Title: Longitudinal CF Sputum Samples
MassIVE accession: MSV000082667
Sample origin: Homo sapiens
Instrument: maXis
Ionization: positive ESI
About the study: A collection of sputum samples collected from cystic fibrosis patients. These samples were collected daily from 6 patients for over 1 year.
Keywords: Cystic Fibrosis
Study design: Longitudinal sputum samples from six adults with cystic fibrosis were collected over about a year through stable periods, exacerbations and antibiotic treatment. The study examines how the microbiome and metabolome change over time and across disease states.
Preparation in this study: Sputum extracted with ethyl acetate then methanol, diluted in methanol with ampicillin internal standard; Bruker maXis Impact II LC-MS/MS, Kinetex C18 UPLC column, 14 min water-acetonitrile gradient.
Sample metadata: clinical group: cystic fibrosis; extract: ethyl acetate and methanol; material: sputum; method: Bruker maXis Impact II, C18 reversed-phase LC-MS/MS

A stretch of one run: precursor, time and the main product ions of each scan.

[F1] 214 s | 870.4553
120.0806	5
213.0884	5
243.1331	6
270.1086	8
285.1501	10
287.1357	11
341.2205	5
359.2284	5
370.1754	6
380.1500	6
398.1664	66
399.1660	15
400.1764	5
469.2431	5
470.2431	5
497.2361	38
498.2385	11
511.2560	8
512.2641	5
529.2610	6
611.3085	10
612.2999	8
622.2853	13
623.2831	7
628.3284	100
629.3347	32
630.3279	6
640.2913	32
641.2965	10
711.3712	8
721.3476	14
722.3374	5
739.3569	33
740.3639	18
852.4447	10
870.4546	67

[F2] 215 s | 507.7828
120.0825	70
129.1054	33
130.0660	17
159.0938	58
166.0869	19
173.1300	61
183.1147	18
185.1661	25
199.1806	15
201.1244	100
202.0793	18
203.0680	15
213.1633	16
215.1400	48
216.1400	28
221.0989	14
226.1182	15
228.1286	14
229.1189	29
229.1554	50
230.0751	55
230.1545	22
231.0685	17
231.0993	19
243.1322	18
263.1369	36
268.1249	15
277.1189	54
278.1190	25
279.1682	68
295.1683	15
315.1736	18
326.1411	15
343.1592	30
482.2969	17
500.2677	39

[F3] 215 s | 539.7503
101.0740	15
120.0824	29
136.0768	38
146.0583	17
169.0993	23
183.1512	24
187.1092	16
188.0711	100
189.0725	24
197.1285	19
201.1238	17
205.0970	56
213.1626	12
215.1381	32
227.0997	21
229.1527	14
233.1622	18
243.1310	72
244.1380	20
249.1609	16
265.1199	15
277.1496	24
286.1749	18
293.1112	16
295.1635	42
296.1596	12
298.1411	39
299.1519	11
345.1687	28
381.1597	17
383.2294	22
411.2219	26
424.2137	12
471.2774	12
483.2198	13
492.2125	11

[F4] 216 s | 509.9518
84.0860	14
86.1001	20
102.0603	12
118.0907	11
120.0837	55
129.1040	66
166.0864	14
173.1283	20
185.1652	16
186.1222	23
187.1267	13
201.1240	28
203.0994	11
213.1600	21
215.1329	14
226.1193	33
229.1170	32
229.1514	46
231.0592	14
231.0981	16
232.0633	12
243.1440	17
246.1787	11
263.1393	25
277.1156	40
279.1711	31
280.1786	12
303.2016	20
356.2295	12
386.1753	27
416.2881	16
476.9271	17
477.2549	12
487.2140	11
504.2671	12
509.9502	100

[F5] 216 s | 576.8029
86.1009	26
120.0823	19
185.0544	17
201.1202	23
202.0862	12
212.1040	28
215.1358	13
217.1138	14
217.1299	13
229.1509	15
231.0573	42
263.1386	12
286.1700	12
299.1747	14
328.0728	19
344.1418	14
345.1029	39
357.1844	16
391.1954	42
404.7523	56
405.2574	27
405.7614	12
415.2617	13
443.2068	14
444.7573	15
445.2496	15
461.7738	26
484.3237	100
485.3257	27
539.1696	15
559.2832	16
568.2804	22
568.7821	16
574.3619	14
575.2746	24
576.8072	15

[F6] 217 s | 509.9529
86.0990	21
102.0577	9
104.0518	13
113.0704	10
120.0825	32
129.1056	33
132.1016	9
159.0989	10
173.1341	13
185.1653	26
186.1227	25
201.1225	36
202.1258	12
203.0989	11
215.1391	15
226.1175	26
229.1176	23
229.1524	46
231.0626	13
231.0950	18
231.1173	16
235.1093	10
243.1382	14
246.1822	10
277.1164	25
279.1677	31
295.1285	12
303.2034	14
378.1258	11
386.1754	20
416.2758	11
487.2177	11
503.9427	11
504.2736	13
504.6101	22
509.9499	100

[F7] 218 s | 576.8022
86.0998	11
120.0821	24
143.0470	9
159.0958	13
172.1118	10
185.0548	18
188.1072	16
201.1208	9
212.1012	24
215.1471	9
216.1003	21
217.1156	23
229.1573	15
230.0736	16
231.0607	41
235.1074	9
261.1609	9
263.1424	10
325.1864	14
326.1595	10
327.0916	18
329.1454	9
343.1931	9
345.1048	27
357.1771	9
391.2000	9
404.7563	56
405.2517	32
444.7435	28
461.7717	26
484.3248	100
485.3246	19
502.7679	10
518.7654	10
556.2076	13
564.7899	9

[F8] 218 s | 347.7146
86.0990	26
95.0639	4
110.0737	24
120.0821	14
129.1073	3
132.1042	9
136.0767	7
138.0682	5
157.1362	10
166.0650	3
167.1174	4
176.1148	3
178.1354	18
199.1842	3
203.1035	3
209.1042	5
209.1342	3
215.1349	4
223.1544	42
224.1587	4
225.1259	4
233.1377	6
242.1493	9
250.1726	5
251.1490	100
252.1596	4
268.1801	5
302.1281	3
302.1607	16
316.1739	3
322.1877	3
326.1565	4
335.2166	3
344.1678	12
345.1656	4
345.2304	4

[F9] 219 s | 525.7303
86.0995	13
88.0435	6
104.0563	16
120.0833	9
129.1037	61
130.0660	33
132.1050	10
142.0625	9
159.0926	27
187.1083	14
199.0865	34
201.1243	9
215.1373	8
225.0634	6
231.0590	7
239.0826	12
240.1342	38
245.0764	8
256.1098	16
258.1457	8
260.1969	48
261.0892	8
273.1337	100
274.1335	17
284.1014	11
301.1266	17
362.0991	10
376.1172	7
382.1042	6
389.2400	9
460.1890	10
491.1367	10
508.7009	8
509.2005	6
520.2832	8
525.7274	17

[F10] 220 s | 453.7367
86.1031	13
120.0829	61
129.1040	19
136.0754	15
141.0681	12
167.0466	18
173.1277	46
175.1171	22
184.0707	48
185.0527	31
201.1230	37
202.0836	63
229.1583	19
230.0774	100
233.1619	18
235.1069	14
261.1584	18
263.0972	14
263.1357	13
269.1261	16
271.1761	18
277.1185	23
280.1294	20
281.1115	20
287.1287	14
288.1989	39
304.1625	28
309.1089	14
343.1635	18
358.1747	17
386.1630	12
401.2215	16
416.2018	21
417.2433	68
451.2291	55
452.2308	26

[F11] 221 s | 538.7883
86.0974	8
110.0770	7
120.0836	59
136.0791	5
166.0885	8
171.1125	6
187.1068	8
199.1784	5
211.1411	5
215.1359	11
216.1410	5
225.1233	7
227.1727	5
231.1110	5
233.1642	100
234.1700	5
243.1336	15
244.0906	12
245.1873	6
261.1574	42
262.1667	7
263.1396	5
277.1174	20
279.1718	5
297.1546	6
325.1507	5
343.1497	5
344.1622	8
361.1846	11
362.2047	5
457.2610	6
465.2477	5
474.2665	39
475.2676	10
537.2617	5
538.7814	23

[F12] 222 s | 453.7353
86.1006	23
120.0820	27
143.0446	10
157.0618	9
173.1296	51
175.1196	9
184.0713	28
185.0562	34
195.0399	9
201.1247	15
202.0821	47
212.0686	10
213.0470	8
229.1552	14
230.0770	100
231.0819	12
233.1646	11
249.1201	16
254.1668	8
269.1220	9
271.1734	24
277.1162	9
281.1127	29
288.2006	22
298.1403	14
304.1568	17
309.1090	10
343.1617	10
358.1783	8
386.1739	17
399.2401	8
401.2188	8
417.2440	65
418.2386	14
451.2285	63
452.2309	12

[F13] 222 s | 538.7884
86.0985	25
120.0825	78
136.0756	41
169.1347	16
187.1095	27
189.1264	15
197.1290	21
198.1206	14
199.1786	13
201.1271	26
215.1402	56
217.0893	14
229.1525	16
233.1646	100
241.0855	15
243.1324	23
244.0902	23
245.1802	37
246.1910	13
251.1516	13
261.1587	56
277.1173	30
293.1107	34
295.1284	23
297.1271	13
298.1334	13
315.1726	14
361.1985	16
390.1993	15
406.1917	14
458.2474	15
474.2594	52
482.7402	13
530.2784	13
531.2795	15
538.7867	29

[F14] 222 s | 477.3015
84.0854	4
86.1006	8
120.0835	17
147.1147	7
155.0799	5
172.1090	4
182.0872	6
199.1791	100
200.1467	5
200.1768	5
213.1593	4
215.1387	41
217.1304	6
219.1528	5
227.1764	44
229.1542	5
231.1682	7
233.1640	12
263.1401	5
265.1478	7
277.1523	6
284.1228	24
285.1234	4
307.6747	11
308.1847	7
313.1964	6
331.2331	11
344.2044	4
355.1514	7
364.2216	6
369.2094	4
397.2038	18
414.6703	4
440.2567	5
460.2713	5
468.2454	12

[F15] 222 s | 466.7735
86.1007	15
98.0995	4
116.1091	11
120.0838	10
132.0995	4
136.0789	13
141.1049	8
147.1147	9
156.1026	7
158.1191	4
169.0989	19
170.0997	5
175.0850	4
183.1136	7
201.1234	100
202.1253	10
203.0827	9
203.1354	5
207.1120	7
229.1153	23
230.1254	4
233.1273	6
235.1052	5
249.1586	5
260.1974	8
277.1547	6
282.1789	10
296.2111	5
302.1476	8
331.2325	6
332.1589	12
375.2564	15
375.7562	9
417.2533	7
428.2830	33
445.2402	5

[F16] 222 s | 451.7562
86.1002	19
120.0828	45
143.0474	12
157.0603	13
173.1287	83
175.1190	14
184.0721	44
185.0573	39
201.1229	32
202.0828	75
213.0485	17
229.1543	11
230.0770	100
249.1249	15
251.1130	20
254.1589	13
263.1012	15
269.1238	11
271.1740	26
280.1276	11
281.1125	50
288.2005	35
298.1352	21
304.1576	20
309.1051	16
343.1602	31
351.6961	16
373.2366	11
386.1680	22
400.2278	11
401.2262	18
416.1898	22
417.2433	79
418.2498	13
433.2144	11
436.7113	13

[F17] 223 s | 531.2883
84.0464	2
86.1005	2
101.0757	2
120.0832	11
130.0652	2
132.0806	2
159.0911	3
183.1127	2
185.1279	2
197.1300	2
201.1219	3
215.1383	100
216.1418	10
217.1431	4
229.1548	2
245.1337	2
245.1944	2
295.1700	2
314.1464	2
331.1747	3
342.6822	2
350.6842	5
358.1992	2
362.2063	11
363.2222	2
399.2096	2
401.7117	2
410.2249	4
424.2230	3
424.7269	2
442.1969	2
459.2264	2
472.7468	8
473.2426	2
523.2800	2
531.2863	5

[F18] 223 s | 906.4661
120.0832	1
129.1027	2
212.1023	1
226.1575	1
227.1796	2
325.1945	1
343.1723	1
374.1297	1
388.1701	1
400.2301	1
421.2191	1
455.2544	1
471.2517	4
536.7464	1
677.3954	2
678.3978	1
758.3593	1
772.3109	1
776.3406	1
777.8563	1
790.9348	1
793.3681	2
794.3749	1
843.1254	1
862.1899	1
862.3992	1
872.6338	1
888.3432	1
902.3669	1
902.4992	3
903.5098	3
904.4250	1
904.4973	1
904.5280	1
904.7795	1
906.4654	100

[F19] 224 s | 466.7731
83.0552	22
86.0993	24
115.0779	21
116.1098	26
120.0826	36
156.0864	12
158.1179	39
169.1002	26
171.1121	14
173.1304	18
177.1061	21
184.1030	13
187.1407	11
199.1042	13
201.1240	100
205.1041	14
207.1116	33
229.1150	48
235.1070	15
243.1317	15
249.1702	12
261.1425	13
287.1537	13
296.2133	31
314.1974	12
326.1253	12
337.2286	17
375.2654	27
375.7537	34
376.2575	14
408.1804	15
428.2824	59
434.3054	20
444.2945	13
464.7261	24
465.2295	18

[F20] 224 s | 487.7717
101.0729	6
120.0822	23
129.1042	5
136.0753	4
141.1009	6
165.0522	4
166.0879	4
173.1337	4
198.1278	4
199.1854	8
202.1285	4
215.1382	100
216.1430	14
227.1095	4
227.1735	6
229.1469	8
233.1661	5
242.1492	6
243.1331	24
243.1862	4
244.1323	6
245.1242	4
245.1845	11
246.0930	5
263.1365	7
293.1769	4
307.1772	4
354.1583	4
355.1664	8
356.2141	5
358.2014	4
362.2024	11
372.1977	6
380.7043	4
457.2759	5
485.2862	11

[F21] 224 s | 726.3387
129.1026	11
185.1654	23
201.1298	10
213.1593	16
214.1670	11
215.1375	17
226.1141	10
227.1049	11
230.0740	11
240.1320	11
263.1397	13
294.1776	10
301.1405	11
316.1106	12
377.1509	12
382.2007	14
448.2138	13
454.2196	11
471.2066	11
476.2126	21
500.2672	20
514.2877	15
542.2367	15
558.2371	14
558.3128	13
579.7623	10
592.7615	12
593.2241	13
634.0770	11
717.3460	13
723.3265	18
723.4224	14
723.6874	11
724.3165	12
724.3918	35
726.3343	100

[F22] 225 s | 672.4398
86.1010	3
102.0621	4
120.0844	8
130.0654	3
159.0919	6
197.1068	5
200.1438	4
214.1287	5
215.1407	5
229.1192	3
249.0680	5
249.1180	3
251.1237	8
258.1421	4
263.1387	4
275.1391	4
279.1201	5
299.2061	3
300.1166	3
309.1483	3
318.1257	8
318.1765	3
326.1612	4
341.1426	4
349.1740	3
356.2153	5
403.2218	3
416.2307	3
540.2993	3
541.3406	3
542.3234	3
544.2870	3
559.3601	13
574.2445	3
655.4097	14
672.4388	100

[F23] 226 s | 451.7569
86.1001	6
120.0820	3
128.1074	3
166.0869	3
173.1290	100
174.1337	12
185.0580	2
185.1013	4
186.0971	2
195.1154	3
201.1227	15
202.1261	2
212.1428	2
229.1535	3
236.1528	3
237.1346	6
238.1373	3
254.1594	24
255.1652	4
279.1620	4
280.1287	2
281.1047	2
284.1560	4
293.1628	3
302.1689	10
342.6990	3
351.6991	15
352.2003	5
356.2059	3
373.2353	6
384.2006	7
385.2074	3
401.2281	14
402.2303	3
417.2487	2
449.2384	9

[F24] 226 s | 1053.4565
186.0707	3
251.1470	3
258.1201	7
389.1473	5
390.1659	3
419.2344	3
478.1929	7
479.1944	3
503.1906	3
518.1901	4
535.2828	3
576.2651	5
591.2259	3
593.2866	3
594.3371	3
607.2411	4
636.3906	3
657.2985	5
679.3008	4
688.2941	3
704.3243	10
705.3264	6
780.2803	4
788.3486	4
805.3809	7
822.9057	3
833.3668	20
834.3754	21
835.3892	6
858.1195	4
869.3236	5
937.0198	3
964.4200	16
965.4211	9
1049.5457	3
1053.4547	100

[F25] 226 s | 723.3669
120.0841	15
173.1269	11
185.1650	45
186.1703	16
213.1582	28
214.1646	9
215.1410	11
219.1486	13
229.1556	18
243.1370	15
247.1413	25
315.1688	9
343.1584	12
360.2247	22
361.1700	20
362.1691	10
474.2456	30
489.2632	32
490.2673	13
499.2610	10
584.3004	10
586.2848	11
603.3267	10
604.2987	17
629.3294	13
637.3683	10
646.6386	9
689.3176	11
703.3674	12
717.0269	13
717.6937	9
720.2873	11
720.3900	100
721.3998	51
721.5776	10
723.3635	38

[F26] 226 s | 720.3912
120.0842	25
129.1073	13
185.1648	23
213.0895	12
213.1569	13
215.1406	15
219.1506	23
229.1182	16
230.0811	18
232.1291	21
243.1321	47
247.1445	100
248.1459	18
261.1607	20
263.1374	28
280.1302	14
285.1159	15
337.1519	15
343.1602	19
351.1312	12
358.1602	18
360.2259	35
361.1652	17
361.2336	15
404.1750	17
456.2344	20
458.2650	12
461.2748	13
489.2669	34
490.2776	13
518.2089	13
546.2697	13
603.3149	24
604.3074	24
717.3594	14
720.3867	50

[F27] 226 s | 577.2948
104.0539	41
118.0887	36
120.0834	38
121.0850	22
159.0930	55
188.0712	27
203.0667	46
203.1052	19
205.0986	39
212.1040	37
212.1400	38
229.1578	27
231.0596	53
231.1713	98
238.1179	30
240.1001	57
255.1437	78
263.1369	36
279.1321	20
325.1844	24
336.1356	79
338.1262	21
345.1031	61
351.2010	19
368.2266	64
417.2340	22
444.2044	19
453.7124	21
456.2148	20
468.2799	19
485.3056	100
487.2871	21
539.1800	24
556.1910	29
557.2029	18
562.3085	22

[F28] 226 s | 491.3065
86.1004	44
103.0586	31
110.0742	29
120.0834	65
129.1028	36
155.0784	32
157.1352	47
159.0954	40
183.1148	32
187.1075	36
200.1367	43
200.1874	29
201.0980	40
201.1233	100
203.1393	94
215.1349	30
228.1350	75
229.1224	26
229.1552	66
235.1074	54
243.1370	33
244.1355	27
245.1811	38
258.1101	39
263.0988	45
263.1443	84
265.1525	29
284.1229	79
326.1679	27
355.2796	27
383.2750	78
389.1613	32
392.1461	31
397.2059	31
468.3698	38
486.2549	30

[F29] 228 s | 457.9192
86.1035	14
102.0578	22
110.0733	12
120.0802	35
129.1039	28
130.0797	10
132.1042	13
159.0954	13
159.1194	9
185.0613	9
185.1639	22
186.0786	13
186.1264	20
187.1104	13
187.1456	19
197.1251	11
199.1797	87
201.0936	13
201.1199	14
209.0947	11
215.1412	72
227.1779	45
228.1758	17
229.1132	12
229.1553	31
233.1495	100
246.1854	12
258.1121	9
282.0817	17
284.1948	16
303.2039	23
327.2006	13
328.2202	37
338.2192	10
434.3054	15
441.3169	19

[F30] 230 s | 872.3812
841.0624	1
843.1037	1
843.3767	1
843.6289	2
843.8789	2
844.1333	1
844.3737	2
857.6146	1
861.3876	1
861.6117	1
861.8913	2
864.8666	1
865.8001	1
867.8644	1
867.9128	1
868.1211	1
868.3890	1
868.4159	1
868.8891	1
869.3724	2
869.4850	1
869.6097	1
869.8812	1
870.1350	1
870.3709	2
870.4548	1
870.6183	1
870.8680	1
872.3798	100

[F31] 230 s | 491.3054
84.0486	16
86.0993	46
102.0581	30
120.0817	12
132.1041	19
155.0800	17
166.0853	12
201.1217	34
203.1395	98
204.1399	17
215.0993	12
229.1533	12
235.1051	24
242.1970	13
243.1326	14
253.1661	16
256.1284	28
263.1364	95
264.1432	13
279.1762	21
284.1219	100
285.1263	12
297.2096	13
351.2069	15
355.2750	20
366.2512	13
369.2100	16
383.2756	32
390.2448	17
397.2061	23
451.3405	14
468.3637	60
469.3627	28
479.3270	14
482.2993	13
486.2430	24

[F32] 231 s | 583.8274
132.1010	19
187.1049	13
189.1247	46
200.1045	38
200.1429	25
203.1382	20
214.1253	12
228.1392	24
229.1538	100
230.1578	18
240.1025	18
263.1415	18
296.1516	14
300.1602	15
314.1513	16
324.1451	18
325.1851	27
326.1877	14
328.1860	12
342.2219	20
353.1795	16
397.1986	13
398.2324	13
410.2395	13
413.2240	21
453.2422	29
456.2468	14
486.2496	15
496.3547	32
498.3026	30
524.2803	23
526.2978	41
566.3299	12
581.3257	23
581.9893	20
582.3239	12

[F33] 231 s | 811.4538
120.0806	6
127.0860	15
155.0872	6
156.0885	6
159.0952	5
201.1204	12
213.0897	8
229.1174	5
229.1512	7
244.0919	6
252.1334	29
284.1915	6
294.1776	15
312.1895	6
323.2068	18
336.1182	6
351.2035	14
413.1939	8
420.2210	8
438.2367	14
486.2665	7
504.2523	5
529.2077	6
549.2743	14
553.3182	6
567.2740	36
623.3391	7
652.3641	6
657.3735	7
662.3655	10
663.3495	8
680.3599	31
681.3727	15
688.3174	6
793.4350	8
811.4507	100

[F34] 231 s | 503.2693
86.1008	18
120.0822	38
127.0867	18
147.1151	13
169.0985	25
175.1197	11
186.1251	19
197.0910	41
198.0966	13
201.1240	81
214.1176	100
229.1217	12
230.0767	55
249.1193	9
271.1770	19
277.1155	22
278.1522	11
288.2038	43
298.1400	21
304.1577	9
312.1172	28
329.1433	96
330.1472	11
343.1578	23
379.1968	36
397.2043	52
398.2037	14
399.2383	9
400.2202	12
416.1911	19
417.2430	60
433.2148	9
451.2253	39
452.2383	11
453.7314	9
503.2675	34

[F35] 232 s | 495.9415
84.0854	7
101.1123	7
120.0834	58
121.0862	9
129.1041	42
130.0870	29
136.0755	11
147.1151	32
187.1093	11
197.1282	6
201.1243	12
215.1001	7
227.0700	8
229.1528	7
235.1054	15
240.1423	7
244.0915	14
247.0852	7
259.1426	7
268.1476	13
279.1719	13
294.1795	58
295.1831	8
318.7016	6
374.7030	6
383.2246	10
396.1505	11
439.7604	14
475.2821	13
475.7872	9
476.2875	7
483.7938	9
490.2659	6
495.9403	100

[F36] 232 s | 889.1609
229.1615	4
519.2560	4
572.3252	3
637.3434	4
641.3162	4
659.3326	4
660.3505	4
671.3629	4
684.3853	5
754.8183	4
756.3507	3
827.3795	4
843.1226	23
843.3757	79
843.6254	94
843.7554	3
843.8026	5
843.8776	100
844.1219	45
844.3769	15
844.6297	13
844.8721	8
845.0290	4
845.1284	10
851.1797	3
861.8644	5
870.4357	4
882.3878	3
884.8944	4
885.4770	7
885.6227	6
886.4382	8
886.9842	3
887.1642	3
887.3941	5
887.4501	3

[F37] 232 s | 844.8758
229.1628	1
356.2247	1
415.7256	1
713.4136	2
788.8703	1
806.3301	1
830.7629	1
832.5226	1
838.7636	1
838.8687	2
839.1241	2
839.6185	3
839.7283	1
841.8843	1
842.3999	2
842.5581	1
843.1228	100
843.2274	2
844.8722	13

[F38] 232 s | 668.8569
86.1008	17
120.0823	37
132.1034	16
166.0894	20
187.1095	16
227.1037	22
230.1491	14
258.1464	34
263.1364	27
313.1652	20
314.1616	17
316.1506	18
343.2278	40
356.2131	20
371.2294	18
374.1982	18
378.1924	14
421.2077	16
423.2373	16
429.2382	37
439.2537	16
457.2652	100
506.2943	19
545.3380	14
551.2944	16
552.3304	15
553.3347	15
579.3065	15
595.3390	14
603.3123	25
603.8057	20
638.8055	14
660.1245	14
665.2982	18
667.3491	16
668.8554	17

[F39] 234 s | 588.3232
86.1023	8
118.0942	8
120.0841	32
129.1026	7
136.0787	8
199.1794	11
214.1159	6
215.1391	20
229.1519	10
231.0975	14
233.1643	100
234.1675	9
243.1399	8
244.0929	9
261.1593	26
263.1400	10
343.1590	8
344.1790	33
345.1501	7
390.2028	11
429.2669	9
456.2545	9
457.2672	9
458.2544	12
460.2459	14
494.2594	8
494.2828	8
504.2479	8
515.7886	6
516.2862	7
529.7800	7
573.3294	21
574.3416	11
585.3174	7
586.2745	6
588.3196	16

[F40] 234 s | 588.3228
86.0984	5
118.0909	7
120.0827	49
189.1249	7
199.1833	5
215.1403	8
227.1744	6
229.1594	11
231.0991	9
233.1637	100
234.1701	14
243.1358	9
245.1855	5
261.1602	48
262.1627	8
344.1796	14
358.2640	5
390.2045	10
456.2520	6
457.2632	13
460.2540	22
461.2500	6
485.2478	6
494.2673	8
494.7719	6
515.7869	11
516.2978	6
529.7826	7
530.2755	7
573.3309	35
574.3348	9
575.3175	9
579.3215	5
579.8037	10
586.2882	5
588.3226	32
